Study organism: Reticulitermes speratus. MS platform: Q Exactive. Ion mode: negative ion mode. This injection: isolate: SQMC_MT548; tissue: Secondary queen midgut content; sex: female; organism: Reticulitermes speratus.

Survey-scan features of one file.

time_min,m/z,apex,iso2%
3.80,297.8269,2.0e4,-
3.80,284.9501,1.6e4,-
3.80,423.8352,1.6e4,-
3.83,325.9057,2.6e4,-
3.83,426.9077,1.5e4,-
3.83,277.1442,1.5e4,-
3.83,418.8454,1.3e4,-
3.83,440.8264,1.3e4,-
3.86,543.8359,1.3e4,-
3.89,533.8062,2.3e4,-
3.89,359.8976,2.0e4,-
3.92,392.8686,2.0e4,-
3.92,342.1172,1.9e4,-
3.92,232.8971,1.6e4,-
3.92,421.8415,1.5e4,-
3.92,242.1507,1.3e4,-
3.94,244.9850,1.4e4,-
3.97,369.8598,1.9e4,-
3.97,522.7757,1.7e4,-
3.97,313.8714,1.4e4,-
3.97,340.9062,1.3e4,-
4.00,268.9722,2.1e4,-
4.00,337.9520,1.3e4,-
4.03,523.7730,2.5e4,-
4.03,397.8530,1.6e4,-
4.03,230.9857,1.5e4,-
4.06,492.8204,3.5e4,-
4.06,305.8604,3.2e4,-
4.06,471.8337,3.2e4,-
4.06,488.8076,2.7e4,-
4.06,386.8405,2.5e4,-
4.06,340.8353,2.3e4,-
4.06,412.8812,2.2e4,-
4.06,300.9616,2.1e4,-
4.06,536.8037,2.1e4,-
4.06,318.8943,1.9e4,-
4.06,339.8378,1.7e4,-
4.06,488.8782,1.7e4,-
4.06,511.8166,1.6e4,-
4.06,500.7831,1.5e4,-
4.06,396.2419,1.3e4,-
4.09,326.8296,4.0e4,-
4.09,424.8323,4.0e4,-
4.09,404.8460,3.8e4,-
4.09,396.8374,3.7e4,-
4.09,283.9099,3.1e4,-
4.09,380.8658,2.8e4,-
4.09,386.8815,2.5e4,-
4.09,476.8471,2.5e4,-
4.09,566.7715,2.5e4,-
4.09,268.8740,2.3e4,-
4.09,252.9965,2.3e4,-
4.09,490.8066,2.2e4,-
4.09,334.8796,2.2e4,-
4.09,618.7643,2.1e4,-
4.09,350.9231,2.0e4,-
4.09,430.8499,1.9e4,-
4.09,362.8643,1.8e4,-
4.09,351.8672,1.7e4,-
4.09,589.7608,1.7e4,-
4.13,508.7971,1.6e4,-
4.13,393.8928,1.6e4,-
4.13,444.9103,1.5e4,-
4.13,332.9214,1.3e4,-
4.15,295.9155,2.1e4,-
4.15,537.2041,1.7e4,-
4.15,321.8885,1.3e4,-
4.18,444.8875,1.8e4,-
4.18,469.1374,1.7e4,-
4.18,459.8046,1.5e4,-
4.21,450.8447,2.0e4,-
4.21,521.2125,1.9e4,-
4.21,421.8405,1.8e4,-
4.21,353.8546,1.4e4,-
4.21,485.8386,1.4e4,-
4.21,327.8867,1.3e4,-
4.24,414.9115,1.8e4,-
4.24,387.8330,1.8e4,-
4.24,412.8651,1.3e4,-
4.26,359.8980,1.7e4,-
4.26,346.9244,1.6e4,-
4.26,391.0308,1.5e4,-
4.30,383.8799,1.4e4,-
4.30,475.8073,1.4e4,-
4.33,455.7859,2.5e4,-
4.33,493.8190,1.8e4,-
4.33,457.8796,1.6e4,-
4.33,350.8670,1.6e4,-
4.33,391.8170,1.3e4,-
4.33,536.8032,1.3e4,-
4.37,262.9115,2.9e4,-
4.37,458.8605,2.3e4,-
4.37,403.8487,2.3e4,-
4.37,478.8481,2.2e4,-
4.37,660.7089,1.7e4,-
4.37,321.8717,1.7e4,-
4.37,573.7884,1.5e4,-
4.37,359.9734,1.4e4,-
4.39,283.9291,1.3e4,-
4.45,575.7878,1.8e4,-
4.48,431.1830,3.6e4,-
4.48,391.8714,1.9e4,-
4.48,332.9216,1.4e4,-
4.52,317.8797,1.8e4,-
4.52,439.8139,1.6e4,-
4.52,237.9298,1.5e4,-
4.55,226.9610,2.0e4,-
4.57,379.8658,1.8e4,-
4.57,281.9498,1.4e4,-
4.57,360.8807,1.3e4,-
4.60,342.8765,2.8e4,-
4.60,485.8392,2.2e4,-
4.60,250.9074,2.2e4,-
4.60,588.7613,1.6e4,-
4.60,423.8355,1.6e4,-
4.60,517.8317,1.6e4,-
4.60,521.2132,1.5e4,-
4.60,486.7866,1.3e4,-
4.63,340.8353,4.0e4,-
4.63,340.8540,3.6e4,-
4.63,492.8203,2.8e4,-
4.63,297.8268,2.2e4,-
4.63,280.9827,2.1e4,-
4.63,410.8118,1.9e4,-
4.63,339.8378,1.8e4,-
4.63,268.8738,1.8e4,-
4.63,362.8640,1.6e4,-
4.63,426.8330,1.5e4,-
4.63,245.9706,1.4e4,-
4.63,308.8642,1.3e4,-
4.67,556.8147,1.5e4,-
4.67,379.8390,1.4e4,-
4.67,430.8502,1.4e4,-
4.67,292.9576,1.3e4,-
4.69,703.2613,1.8e4,-
4.69,493.8188,1.6e4,-
4.69,307.9370,1.6e4,-
4.69,316.9470,1.6e4,-
4.72,304.9387,1.9e4,-
4.72,307.8902,1.8e4,-
4.72,290.0097,1.8e4,-
4.72,660.7077,1.5e4,-
4.75,271.9705,2.6e4,-
4.75,368.9145,1.5e4,-
4.78,462.8786,2.4e4,-
4.78,445.8310,2.4e4,-
4.78,348.8903,2.0e4,-
4.78,277.1444,1.5e4,-
4.78,348.8692,1.4e4,-
4.78,327.8862,1.3e4,-
4.81,333.8946,2.0e4,-
4.84,254.9393,1.7e4,-
4.84,444.9104,1.6e4,-
4.87,321.9044,2.5e4,-
4.87,260.9321,2.1e4,-
4.87,294.9541,1.5e4,-
4.90,340.8351,3.9e4,-
4.90,492.8195,2.9e4,-
4.90,468.8167,2.7e4,-
4.90,453.7854,2.4e4,-
4.90,417.8540,2.2e4,-
4.90,334.9498,2.1e4,-
4.90,501.8572,2.0e4,-
4.90,326.8299,1.9e4,-
4.90,566.7717,1.6e4,-
4.93,270.9288,3.4e4,-
4.93,394.8389,2.5e4,-
4.93,334.8635,2.3e4,-
4.93,494.8199,2.3e4,-
4.93,326.8521,2.2e4,-
4.93,256.9366,1.9e4,-
4.93,384.8596,1.6e4,-
4.93,231.8710,1.5e4,-
4.93,488.8074,1.3e4,-
4.93,291.8745,1.3e4,-
4.96,410.9341,1.6e4,-
4.99,489.8269,1.9e4,-
4.99,359.8980,1.5e4,-
4.99,241.9460,1.4e4,-
4.99,292.9581,1.4e4,-
4.99,382.9398,1.3e4,-
4.99,511.8179,1.3e4,-
5.01,260.9161,3.1e4,-
5.01,358.9204,2.0e4,-
5.01,475.8078,1.7e4,-
5.01,500.7837,1.7e4,-
5.01,342.8541,1.5e4,-
5.07,492.8041,1.5e4,-
5.07,230.9859,1.5e4,-
5.13,328.9035,3.6e4,-
5.13,444.8877,1.5e4,-
5.16,521.8110,2.4e4,-
5.16,296.9474,2.0e4,-
5.16,286.9695,1.9e4,-
5.16,236.0771,1.3e4,-
5.19,296.9129,2.4e4,-
5.19,535.8048,1.6e4,-
5.19,523.7727,1.5e4,-
5.21,330.8854,1.5e4,-
5.24,392.8690,2.5e4,-
